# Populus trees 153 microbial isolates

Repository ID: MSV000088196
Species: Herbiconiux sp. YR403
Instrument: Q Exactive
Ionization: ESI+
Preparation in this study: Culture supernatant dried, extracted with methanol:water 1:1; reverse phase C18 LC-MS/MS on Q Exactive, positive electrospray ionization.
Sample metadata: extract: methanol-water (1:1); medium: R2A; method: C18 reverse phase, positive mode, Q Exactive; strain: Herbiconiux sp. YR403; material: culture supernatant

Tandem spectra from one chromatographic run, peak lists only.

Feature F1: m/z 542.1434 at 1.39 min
      m/z    height
-------------------
  161.071     0.263
  178.032     0.256
  203.063     0.058
  213.066     0.081
  219.059     0.302
  227.103     0.244
  245.114     0.163
  247.054     1.000
  248.057     0.076
  273.087     0.340
  326.114     0.114
  356.124     0.084
  390.112     0.286
  408.124     0.108

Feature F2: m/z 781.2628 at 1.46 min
      m/z    height
-------------------
  215.103     0.053
  295.129     0.190
  313.140     0.050
  427.135     0.072
  469.146     1.000
  470.149     0.141
  701.252     0.134

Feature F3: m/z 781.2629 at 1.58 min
      m/z    height
-------------------
  215.103     0.101
  255.098     0.058
  295.129     0.219
  313.140     0.049
  357.129     0.065
  375.140     0.061
  427.135     0.078
  469.146     1.000
  470.149     0.134
  531.146     0.127
  549.157     0.193
  701.252     0.139
  763.252     0.091
  781.263     0.060

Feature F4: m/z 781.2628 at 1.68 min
      m/z    height
-------------------
  215.103     0.125
  255.098     0.060
  295.129     0.257
  339.119     0.054
  357.130     0.098
  375.140     0.075
  427.135     0.069
  469.146     1.000
  470.149     0.144
  531.146     0.158
  549.156     0.190
  701.252     0.158
  763.252     0.128
  781.264     0.062

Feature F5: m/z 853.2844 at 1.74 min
      m/z    height
-------------------
  215.102     0.093
  216.087     0.055
  233.114     0.050
  244.082     0.055
  411.140     0.073
  541.167     0.166
  585.157     1.000
  586.160     0.154
  603.169     0.063
  621.176     0.098
  773.275     0.053
  799.250     0.110
  817.263     0.448
  818.267     0.109

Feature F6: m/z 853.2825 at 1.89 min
      m/z    height
-------------------
  188.107     0.046
  215.103     0.052
  244.082     0.046
  411.141     0.045
  427.153     0.061
  469.146     0.041
  493.145     0.049
  541.167     0.120
  543.146     0.044
  585.157     1.000
  586.160     0.163
  621.177     0.057
  817.262     0.378
  818.266     0.131

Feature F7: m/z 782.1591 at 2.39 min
      m/z    height
-------------------
  209.985     0.102
  241.003     0.083
  249.009     0.191
  277.027     0.084
  321.017     0.152
  332.046     0.164
  333.017     0.156
  370.047     0.112
  376.036     0.097
  377.043     0.253
  379.059     0.220
  394.046     1.000
  395.053     0.455
  626.152     0.109

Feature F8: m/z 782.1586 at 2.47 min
      m/z    height
-------------------
  209.985     0.103
  224.001     0.116
  249.009     0.146
  321.017     0.122
  332.046     0.168
  333.018     0.142
  361.049     0.082
  370.047     0.100
  376.036     0.090
  377.043     0.290
  379.059     0.218
  394.046     1.000
  395.054     0.450
  626.152     0.109

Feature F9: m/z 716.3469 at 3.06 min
      m/z    height
-------------------
  171.076     0.366
  187.108     0.260
  270.144     0.262
  295.104     0.228
  300.192     0.335
  329.098     1.000
  339.130     0.250
  385.171     0.206
  397.136     0.363
  415.146     0.306
  438.199     0.759
  456.209     0.231
  514.216     0.293
  551.283     0.250

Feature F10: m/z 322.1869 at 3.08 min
      m/z    height
-------------------
  128.107     1.000
  129.110     0.146
  134.027     0.044
  162.091     0.046
  166.086     0.047
  188.111     0.074
  190.126     0.051
  208.097     0.190
  209.100     0.052
  249.160     0.458
  258.112     0.062
  277.155     0.328
  295.166     0.204
  305.149     0.091

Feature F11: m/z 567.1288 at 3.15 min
      m/z    height
-------------------
  244.043     0.774
  245.046     0.052
  355.075     0.118
  367.075     1.000
  368.078     0.130
  397.086     0.053
  433.107     0.054

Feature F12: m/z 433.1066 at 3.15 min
      m/z    height
-------------------
  188.071     0.055
  201.124     0.042
  218.027     0.045
  244.043     1.000
  245.046     0.099
  355.075     0.101
  367.075     0.683
  368.078     0.103

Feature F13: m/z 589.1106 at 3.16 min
      m/z    height
-------------------
  455.089     1.000
  456.092     0.148
  589.111     0.242

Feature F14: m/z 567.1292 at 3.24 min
      m/z    height
-------------------
  244.043     0.762
  245.046     0.059
  355.075     0.120
  367.075     1.000
  368.078     0.135
  397.086     0.056
  433.107     0.071

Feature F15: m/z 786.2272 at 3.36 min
      m/z    height
-------------------
  253.027     0.168
  304.036     0.210
  308.046     0.274
  311.069     0.152
  314.020     0.122
  354.052     0.254
  355.059     0.229
  370.046     1.000
  383.127     0.188
  388.057     0.645
  442.031     0.159
  460.041     0.219
  630.220     0.366
  631.225     0.103

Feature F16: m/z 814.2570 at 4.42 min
      m/z    height
-------------------
  253.027     0.156
  288.041     0.119
  304.035     0.192
  308.046     0.287
  311.069     0.157
  354.051     0.220
  355.059     0.240
  370.046     1.000
  388.057     0.609
  398.041     0.116
  411.158     0.137
  442.031     0.172
  460.042     0.242
  658.251     0.353

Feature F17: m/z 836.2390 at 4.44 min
      m/z    height
-------------------
  265.079     0.219
  337.010     0.245
  359.030     0.086
  361.211     0.361
  377.042     0.238
  377.205     0.592
  379.221     1.000
  380.224     0.123
  392.028     0.095
  395.052     0.102
  405.200     0.106
  410.039     0.112
  433.140     0.486
  836.240     0.988

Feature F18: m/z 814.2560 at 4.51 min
      m/z    height
-------------------
  253.027     0.148
  288.040     0.115
  304.036     0.185
  308.046     0.284
  311.069     0.161
  314.020     0.130
  354.051     0.208
  355.059     0.258
  370.046     1.000
  388.057     0.588
  411.158     0.135
  442.031     0.199
  460.041     0.247
  658.251     0.332

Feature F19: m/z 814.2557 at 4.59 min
      m/z    height
-------------------
  253.027     0.140
  288.041     0.124
  304.036     0.208
  308.046     0.264
  311.069     0.142
  354.051     0.198
  355.059     0.182
  370.046     1.000
  388.057     0.562
  398.041     0.103
  411.158     0.167
  442.031     0.165
  460.041     0.192
  658.252     0.268

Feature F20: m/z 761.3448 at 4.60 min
      m/z    height
-------------------
  100.076     0.249
  168.066     0.047
  180.066     0.059
  197.092     0.142
  198.076     0.129
  215.103     0.851
  216.106     0.052
  224.201     0.155
  239.212     0.056
  337.212     0.608
  338.216     0.061
  355.223     1.000
  356.226     0.098

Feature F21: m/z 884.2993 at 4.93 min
      m/z    height
-------------------
  304.035     0.188
  308.046     0.377
  354.051     0.268
  355.059     0.257
  370.046     1.000
  388.057     0.629
  407.254     0.153
  425.264     0.334
  442.030     0.206
  460.042     0.303
  479.184     0.315
  481.200     0.323
  497.195     0.901
  653.202     0.171

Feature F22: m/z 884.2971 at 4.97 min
      m/z    height
-------------------
  308.046     0.283
  311.068     0.169
  354.052     0.224
  355.059     0.269
  370.046     1.000
  388.057     0.611
  425.265     0.264
  442.031     0.158
  460.042     0.183
  479.184     0.241
  481.200     0.218
  497.195     0.805
  498.197     0.155
  653.200     0.191

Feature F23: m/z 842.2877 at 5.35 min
      m/z    height
-------------------
  253.027     0.132
  288.040     0.114
  304.036     0.210
  308.046     0.292
  311.069     0.174
  314.020     0.118
  354.052     0.179
  355.058     0.221
  370.046     1.000
  371.049     0.117
  388.057     0.583
  442.032     0.136
  460.041     0.228
  686.284     0.321

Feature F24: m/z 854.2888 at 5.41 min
      m/z    height
-------------------
  253.028     0.182
  304.036     0.242
  308.045     0.232
  311.069     0.147
  314.020     0.141
  354.051     0.131
  355.059     0.289
  370.046     1.000
  371.049     0.114
  388.057     0.587
  442.032     0.151
  460.042     0.220
  467.185     0.200
  698.282     0.265

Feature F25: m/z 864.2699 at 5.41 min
      m/z    height
-------------------
  265.079     0.190
  337.010     0.291
  359.030     0.112
  377.041     0.311
  389.242     0.454
  392.028     0.168
  395.051     0.188
  405.236     0.652
  407.252     1.000
  408.254     0.139
  410.039     0.158
  433.232     0.108
  461.172     0.523
  864.271     0.993

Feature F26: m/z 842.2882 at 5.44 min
      m/z    height
-------------------
  253.027     0.163
  304.036     0.187
  308.046     0.289
  311.069     0.157
  354.051     0.230
  355.059     0.254
  370.046     1.000
  388.057     0.636
  398.041     0.111
  411.073     0.110
  439.189     0.142
  442.031     0.173
  460.042     0.243
  686.283     0.344

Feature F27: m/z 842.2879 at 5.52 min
      m/z    height
-------------------
  253.027     0.181
  288.041     0.142
  304.035     0.162
  308.046     0.253
  311.069     0.144
  314.020     0.147
  354.052     0.208
  355.059     0.251
  370.046     1.000
  388.057     0.559
  411.073     0.155
  442.030     0.163
  460.042     0.260
  686.283     0.254

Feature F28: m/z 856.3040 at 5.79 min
      m/z    height
-------------------
  253.027     0.161
  304.036     0.206
  308.046     0.312
  311.069     0.152
  314.020     0.123
  354.051     0.212
  355.059     0.270
  370.046     1.000
  388.057     0.559
  411.073     0.118
  442.031     0.207
  453.204     0.148
  460.041     0.208
  700.299     0.318

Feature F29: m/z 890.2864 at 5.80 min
      m/z    height
-------------------
  293.019     0.185
  337.010     0.316
  376.033     0.115
  377.041     0.259
  392.028     0.162
  395.052     0.110
  410.039     0.114
  415.257     0.391
  431.252     0.661
  433.268     1.000
  434.270     0.149
  459.246     0.124
  487.188     0.397
  890.286     0.922

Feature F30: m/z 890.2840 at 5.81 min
      m/z    height
-------------------
  265.080     0.133
  293.019     0.149
  337.009     0.252
  376.033     0.154
  377.041     0.241
  395.052     0.198
  410.039     0.127
  415.257     0.502
  431.252     0.705
  433.268     1.000
  434.271     0.140
  487.186     0.470
  488.189     0.126
  890.286     0.810

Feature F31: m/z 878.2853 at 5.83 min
      m/z    height
-------------------
  265.080     0.169
  293.020     0.105
  337.010     0.265
  375.025     0.089
  377.040     0.250
  392.028     0.139
  395.051     0.109
  403.257     0.443
  410.039     0.125
  419.252     0.477
  421.268     1.000
  422.271     0.121
  475.187     0.440
  878.286     0.981

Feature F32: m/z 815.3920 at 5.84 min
      m/z    height
-------------------
  100.076     0.165
  197.092     0.076
  198.076     0.055
  215.103     0.701
  278.248     0.092
  391.259     0.369
  392.263     0.048
  409.270     1.000
  410.273     0.136

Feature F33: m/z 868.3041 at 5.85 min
      m/z    height
-------------------
  253.027     0.159
  288.040     0.126
  304.035     0.219
  308.046     0.270
  311.069     0.154
  314.020     0.126
  354.051     0.215
  355.059     0.239
  370.046     1.000
  388.057     0.614
  442.031     0.163
  460.041     0.227
  481.200     0.246
  712.298     0.253

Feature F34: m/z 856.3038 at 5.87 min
      m/z    height
-------------------
  253.027     0.158
  304.036     0.194
  308.046     0.270
  311.069     0.161
  314.020     0.131
  354.051     0.219
  355.059     0.253
  370.046     1.000
  388.057     0.612
  411.073     0.133
  442.031     0.184
  453.205     0.128
  460.041     0.222
  700.298     0.322

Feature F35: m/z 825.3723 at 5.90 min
      m/z    height
-------------------
  215.102     0.044
  255.095     0.431
  397.270     0.102
  419.252     0.935
  420.255     0.154
  429.084     0.046
  429.112     0.933
  430.116     0.091
  437.263     0.114
  593.269     1.000
  594.273     0.200
  825.375     0.381

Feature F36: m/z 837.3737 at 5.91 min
      m/z    height
-------------------
  255.095     0.370
  297.105     0.042
  409.270     0.103
  429.112     0.837
  430.115     0.104
  431.252     1.000
  432.255     0.101
  449.263     0.111
  605.269     0.962
  606.273     0.216
  837.376     0.341

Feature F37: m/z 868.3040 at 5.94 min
      m/z    height
-------------------
  253.027     0.173
  304.036     0.195
  308.046     0.286
  311.069     0.166
  314.020     0.144
  354.052     0.220
  355.059     0.278
  370.046     1.000
  388.057     0.662
  442.031     0.160
  460.042     0.228
  465.205     0.151
  481.200     0.258
  712.298     0.253

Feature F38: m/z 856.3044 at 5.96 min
      m/z    height
-------------------
  253.027     0.193
  304.036     0.184
  308.046     0.290
  311.069     0.184
  314.020     0.139
  354.052     0.245
  355.059     0.257
  370.046     1.000
  388.057     0.678
  411.073     0.118
  442.031     0.171
  453.205     0.125
  460.041     0.246
  700.299     0.334

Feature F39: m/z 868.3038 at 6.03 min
      m/z    height
-------------------
  253.027     0.161
  271.037     0.136
  304.036     0.236
  308.046     0.368
  311.069     0.185
  354.052     0.266
  355.058     0.194
  370.046     1.000
  388.057     0.700
  411.071     0.139
  460.041     0.236
  465.205     0.174
  481.201     0.266
  712.299     0.253

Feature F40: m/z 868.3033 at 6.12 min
      m/z    height
-------------------
  271.037     0.153
  304.036     0.281
  308.046     0.384
  311.069     0.192
  354.052     0.292
  355.059     0.193
  370.046     1.000
  371.049     0.172
  388.057     0.657
  398.041     0.182
  442.030     0.166
  460.041     0.213
  465.205     0.177
  712.299     0.372

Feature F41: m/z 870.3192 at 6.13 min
      m/z    height
-------------------
  253.027     0.158
  288.040     0.122
  304.035     0.163
  308.046     0.260
  311.070     0.192
  354.052     0.228
  355.059     0.191
  370.046     1.000
  388.057     0.633
  411.073     0.130
  442.031     0.165
  460.041     0.208
  467.221     0.129
  714.314     0.304

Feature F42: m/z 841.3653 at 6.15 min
      m/z    height
-------------------
  341.093     0.400
  359.103     1.000
  360.107     0.077
  382.120     0.085
  413.077     0.183
  431.088     0.193
  667.350     0.054
  685.361     0.103

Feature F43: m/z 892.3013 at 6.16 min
      m/z    height
-------------------
  265.080     0.199
  293.019     0.109
  337.010     0.236
  377.041     0.186
  392.027     0.118
  395.051     0.116
  410.039     0.150
  417.273     0.370
  433.268     0.642
  435.284     1.000
  436.285     0.112
  489.203     0.492
  490.205     0.109
  892.302     0.830

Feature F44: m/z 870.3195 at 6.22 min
      m/z    height
-------------------
  253.027     0.150
  288.041     0.117
  304.036     0.213
  308.046     0.268
  311.069     0.156
  314.020     0.135
  354.051     0.220
  355.059     0.244
  370.046     1.000
  388.057     0.648
  442.031     0.172
  460.042     0.229
  467.221     0.123
  714.314     0.306

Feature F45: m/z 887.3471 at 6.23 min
      m/z    height
-------------------
  253.027     0.123
  304.036     0.137
  308.046     0.331
  311.069     0.137
  314.020     0.136
  354.051     0.281
  355.059     0.314
  370.046     1.000
  388.057     0.555
  411.073     0.129
  442.031     0.167
  460.041     0.483
  714.314     0.285
  870.320     0.142

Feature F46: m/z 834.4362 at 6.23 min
      m/z    height
-------------------
  100.076     0.141
  197.092     0.116
  198.076     0.080
  215.103     0.614
  280.264     0.103
  295.275     0.040
  393.275     0.461
  394.279     0.056
  411.286     1.000
  412.289     0.131

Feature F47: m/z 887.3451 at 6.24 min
      m/z    height
-------------------
  253.027     0.130
  304.035     0.153
  308.046     0.319
  311.070     0.147
  314.020     0.154
  354.051     0.294
  355.059     0.315
  370.046     1.000
  388.057     0.595
  411.073     0.133
  442.031     0.197
  460.041     0.555
  714.314     0.288
  870.320     0.145

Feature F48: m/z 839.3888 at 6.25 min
      m/z    height
-------------------
  215.103     0.045
  255.095     0.356
  393.275     0.040
  411.286     0.112
  429.112     0.912
  430.116     0.073
  433.268     1.000
  434.271     0.121
  451.279     0.117
  607.284     0.986
  608.288     0.160
  839.390     0.430

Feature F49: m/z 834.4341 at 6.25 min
      m/z    height
-------------------
  100.076     0.164
  197.092     0.105
  198.076     0.070
  215.103     0.580
  280.264     0.094
  393.275     0.444
  394.279     0.053
  411.286     1.000
  412.289     0.137

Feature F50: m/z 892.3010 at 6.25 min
      m/z    height
-------------------
  265.080     0.151
  337.010     0.259
  376.033     0.121
  377.041     0.258
  395.052     0.129
  410.039     0.139
  417.273     0.422
  433.268     0.618
  435.283     1.000
  436.287     0.145
  461.263     0.129
  487.186     0.135
  489.203     0.611
  892.302     0.889

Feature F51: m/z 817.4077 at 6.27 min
      m/z    height
-------------------
  100.076     0.277
  168.066     0.050
  180.066     0.063
  197.092     0.183
  198.076     0.122
  214.217     0.043
  215.103     1.000
  216.107     0.044
  280.264     0.174
  295.275     0.055
  393.275     0.593
  394.279     0.077
  411.286     0.928
  412.289     0.130

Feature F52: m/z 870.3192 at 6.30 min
      m/z    height
-------------------
  253.027     0.151
  288.040     0.127
  304.035     0.194
  308.046     0.298
  311.069     0.174
  314.020     0.130
  354.051     0.211
  355.059     0.257
  370.046     1.000
  388.057     0.635
  442.031     0.170
  460.041     0.255
  467.221     0.120
  714.314     0.289

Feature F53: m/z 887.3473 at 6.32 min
      m/z    height
-------------------
  253.027     0.150
  304.035     0.154
  308.045     0.382
  311.069     0.172
  314.020     0.142
  354.051     0.350
  355.059     0.333
  370.046     1.000
  388.057     0.619
  411.073     0.139
  442.030     0.208
  460.041     0.493
  714.314     0.338
  870.320     0.143

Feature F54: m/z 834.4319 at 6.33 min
      m/z    height
-------------------
  100.076     0.163
  197.092     0.106
  198.076     0.080
  215.103     0.579
  280.264     0.100
  393.275     0.432
  394.279     0.059
  411.286     1.000
  412.289     0.146

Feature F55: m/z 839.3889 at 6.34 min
      m/z    height
-------------------
  215.103     0.057
  255.095     0.387
  393.275     0.044
  411.286     0.130
  429.112     1.000
  430.116     0.080
  433.268     0.986
  434.272     0.122
  451.279     0.128
  565.276     0.042
  607.284     0.937
  608.287     0.159
  839.390     0.517

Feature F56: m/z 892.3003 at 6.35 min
      m/z    height
-------------------
  265.080     0.190
  337.009     0.292
  376.033     0.116
  377.041     0.299
  392.028     0.143
  410.039     0.213
  417.273     0.432
  433.268     0.708
  435.283     1.000
  436.286     0.189
  461.264     0.142
  487.188     0.116
  489.203     0.623
  892.301     0.975

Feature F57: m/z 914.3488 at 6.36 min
      m/z    height
-------------------
  215.103     0.133
  304.035     0.199
  308.046     0.310
  311.070     0.141
  313.048     0.198
  354.051     0.244
  355.059     0.250
  370.046     1.000
  388.057     0.570
  437.302     0.143
  442.031     0.137
  460.041     0.271
  526.234     0.229
  527.241     0.190

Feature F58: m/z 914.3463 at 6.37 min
      m/z    height
-------------------
  215.103     0.195
  304.035     0.202
  308.046     0.320
  311.069     0.204
  313.048     0.215
  354.051     0.266
  355.059     0.349
  370.046     1.000
  388.057     0.565
  411.073     0.215
  437.301     0.216
  442.031     0.178
  460.041     0.304
  526.234     0.285

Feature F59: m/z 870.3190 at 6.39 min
      m/z    height
-------------------
  253.027     0.157
  288.040     0.128
  304.035     0.201
  308.046     0.292
  311.069     0.159
  354.051     0.234
  355.059     0.238
  370.046     1.000
  388.057     0.625
  411.073     0.151
  442.031     0.180
  460.041     0.243
  467.221     0.134
  714.314     0.314

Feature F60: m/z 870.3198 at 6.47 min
      m/z    height
-------------------
  253.027     0.180
  304.036     0.170
  308.046     0.338
  311.069     0.179
  314.020     0.142
  354.051     0.218
  355.059     0.235
  370.046     1.000
  388.057     0.627
  411.073     0.162
  442.031     0.159
  460.042     0.288
  467.222     0.133
  714.314     0.346
